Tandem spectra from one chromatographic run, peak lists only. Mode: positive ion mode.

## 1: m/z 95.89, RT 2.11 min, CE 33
S (> 40 %): m/z 94.91 95.95

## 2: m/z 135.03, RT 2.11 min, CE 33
W (≤ 10 %): m/z 106.99 116.89
M (10–40 %): m/z 135.02
S (> 40 %): m/z 88.98

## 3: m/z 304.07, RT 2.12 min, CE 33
W (≤ 10 %): m/z 198.59 285.37
M (10–40 %): m/z 199.21 286.18
S (> 40 %): m/z 286.91

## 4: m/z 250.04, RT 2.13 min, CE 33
S (> 40 %): m/z 83.91

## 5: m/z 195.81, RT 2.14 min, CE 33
W (≤ 10 %): m/z 177.03 178.03 181.90
M (10–40 %): m/z 163.07
S (> 40 %): m/z 163.82

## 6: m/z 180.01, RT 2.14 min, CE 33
W (≤ 10 %): m/z 132.03 146.98 161.11
M (10–40 %): m/z 120.98 132.99 134.06 137.92
S (> 40 %): m/z 162.91

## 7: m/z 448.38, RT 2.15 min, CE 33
W (≤ 10 %): m/z 285.24 303.26 320.21 402.24 413.41 432.31
M (10–40 %): m/z 260.12 277.31 302.22 319.24 388.26 407.31 431.28
S (> 40 %): m/z 259.16 284.23 301.30 406.21 430.24

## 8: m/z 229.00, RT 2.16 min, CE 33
W (≤ 10 %): m/z 69.81 183.01 184.00 197.11 209.98
M (10–40 %): m/z 116.01 211.09
S (> 40 %): m/z 212.03

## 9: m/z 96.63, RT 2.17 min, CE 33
S (> 40 %): m/z 95.91 96.95

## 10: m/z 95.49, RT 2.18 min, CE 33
S (> 40 %): m/z 94.93 95.98

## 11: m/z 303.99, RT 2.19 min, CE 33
W (≤ 10 %): m/z 285.38
M (10–40 %): m/z 199.17 286.45
S (> 40 %): m/z 287.09

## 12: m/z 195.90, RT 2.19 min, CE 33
W (≤ 10 %): m/z 177.11 178.02 181.87
M (10–40 %): m/z 163.16
S (> 40 %): m/z 163.90

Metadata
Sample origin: Nicotiana tabacum
Strain: White Burley
Method: LC-MS positive ion mode, Thermo LTQ
Material: leaf
Data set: M-CMV infected Nicotiana tabacum
